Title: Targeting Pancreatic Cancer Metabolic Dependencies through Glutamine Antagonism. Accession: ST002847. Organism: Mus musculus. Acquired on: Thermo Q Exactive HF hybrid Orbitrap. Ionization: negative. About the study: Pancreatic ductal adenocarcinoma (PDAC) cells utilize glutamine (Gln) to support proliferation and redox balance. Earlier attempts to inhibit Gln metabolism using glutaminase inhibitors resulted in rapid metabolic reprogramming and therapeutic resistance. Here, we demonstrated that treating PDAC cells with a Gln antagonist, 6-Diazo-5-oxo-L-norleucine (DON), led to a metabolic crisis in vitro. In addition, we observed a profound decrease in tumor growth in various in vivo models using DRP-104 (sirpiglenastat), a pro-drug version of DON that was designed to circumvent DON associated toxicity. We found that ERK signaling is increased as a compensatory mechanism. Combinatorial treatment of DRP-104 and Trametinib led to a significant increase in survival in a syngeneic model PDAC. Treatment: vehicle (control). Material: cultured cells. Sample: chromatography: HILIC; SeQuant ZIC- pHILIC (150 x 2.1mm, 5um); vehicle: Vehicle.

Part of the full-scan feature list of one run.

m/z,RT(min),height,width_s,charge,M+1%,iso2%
132.055,0.05,7.4e4,6,-,-,-
107.035,0.05,5.1e4,6,-,-,-
101.982,0.05,4.0e4,6,-,-,-
78.067,0.13,1.7e5,9,-,-,-
78.090,0.13,1.7e5,5,-,-,-
151.039,0.13,1.6e5,11,-,-,-
113.034,0.13,1.5e5,5,-,-,-
99.019,0.13,1.5e5,10,-,-,-
97.028,0.13,1.5e5,6,-,-,-
295.227,0.13,1.5e5,5,-,-,-
305.247,0.13,1.4e5,5,-,-,-
83.013,0.13,1.4e5,5,-,-,-
96.008,0.13,1.4e5,11,-,-,-
113.023,0.13,1.3e5,7,-,-,-
271.227,0.13,1.3e5,7,-,-,-
185.117,0.13,1.3e5,7,-,-,-
213.185,0.13,1.3e5,7,-,-,-
307.263,0.13,1.3e5,5,-,-,-
145.086,0.13,1.2e5,9,-,-,-
150.055,0.13,1.2e5,12,-,-,-
116.034,0.13,1.1e5,4,-,-,-
140.071,0.13,1.1e5,12,-,-,-
166.014,0.13,1.1e5,9,-,-,-
108.044,0.13,1.1e5,4,-,-,-
199.133,0.13,1.1e5,7,-,-,-
127.039,0.13,1.0e5,5,-,-,-
98.965,0.13,1.0e5,5,-,-,-
153.066,0.13,9.8e4,12,-,-,-
102.018,0.13,9.7e4,7,-,-,-
166.092,0.13,9.4e4,35,-,-,-
169.086,0.13,9.4e4,6,-,-,-
151.050,0.13,9.3e4,7,-,-,-
180.988,0.13,9.2e4,5,-,-,-
141.065,0.13,9.0e4,14,-,-,-
231.005,0.13,9.0e4,6,-,-,-
225.185,0.13,8.9e4,5,-,-,-
139.051,0.13,8.7e4,12,-,-,-
183.102,0.13,8.7e4,7,-,-,-
248.973,0.13,8.6e4,5,-,-,-
79.956,0.13,8.3e4,9,-,-,-
99.044,0.13,8.3e4,7,-,-,-
159.102,0.13,8.2e4,7,-,-,-
140.034,0.13,8.1e4,4,-,-,-
139.050,0.13,8.0e4,6,-,-,-
187.134,0.13,7.9e4,7,-,-,-
256.085,0.13,7.9e4,15,-,-,-
117.018,0.13,7.9e4,5,-,-,-
277.143,0.13,7.9e4,7,-,-,-
164.071,0.13,7.8e4,12,-,-,-
135.030,0.13,7.8e4,7,-,-,-
299.258,0.13,7.6e4,7,-,-,-
241.180,0.13,7.6e4,7,-,-,-
213.149,0.13,7.4e4,5,-,-,-
124.050,0.13,7.0e4,5,-,-,-
337.310,0.13,6.8e4,7,-,-,-
242.175,0.13,6.7e4,9,-,-,-
155.071,0.13,6.6e4,14,-,-,-
101.034,0.13,6.5e4,10,-,-,-
126.055,0.13,6.4e4,12,-,-,-
138.019,0.13,6.3e4,9,-,-,-
152.046,0.13,6.2e4,9,-,-,-
78.067,0.13,6.2e4,5,-,-,-
164.035,0.13,6.2e4,5,-,-,-
144.045,0.13,6.0e4,7,-,-,-
162.959,0.13,5.9e4,25,-,-,-
171.076,0.13,5.8e4,8,-,-,-
187.060,0.13,5.8e4,11,-,-,-
139.014,0.13,5.7e4,9,-,-,-
154.050,0.13,5.6e4,9,-,-,-
175.050,0.13,5.6e4,5,-,-,-
202.071,0.13,5.6e4,11,-,-,-
118.028,0.13,5.6e4,5,-,-,-
156.066,0.13,5.6e4,9,-,-,-
138.055,0.13,5.5e4,7,-,-,-
78.084,0.13,5.5e4,7,-,-,-
128.070,0.13,5.4e4,7,-,-,-
249.149,0.13,5.4e4,11,-,-,-
113.059,0.13,5.4e4,9,-,-,-
181.060,0.13,5.3e4,9,-,-,-
152.034,0.13,5.3e4,7,-,-,-
78.103,0.13,5.2e4,11,-,-,-
153.029,0.13,5.2e4,7,-,-,-
155.107,0.13,5.0e4,7,-,-,-
123.019,0.13,5.0e4,7,-,-,-
172.097,0.13,5.0e4,11,-,-,-
239.201,0.13,5.0e4,9,-,-,-
257.175,0.13,5.0e4,11,-,-,-
141.091,0.13,5.0e4,14,-,-,-
181.086,0.13,4.8e4,9,-,-,-
167.070,0.13,4.8e4,5,-,-,-
163.039,0.13,4.8e4,11,-,-,-
144.111,0.13,4.7e4,12,-,-,-
163.060,0.13,4.6e4,7,-,-,-
138.030,0.13,4.4e4,11,-,-,-
267.196,0.13,4.4e4,12,-,-,-
161.034,0.13,4.4e4,14,-,-,-
311.294,0.13,4.3e4,12,-,-,-
295.264,0.13,4.3e4,7,-,-,-
163.061,0.13,4.2e4,18,-,-,-
488.170,0.13,4.1e4,4,-,-,-
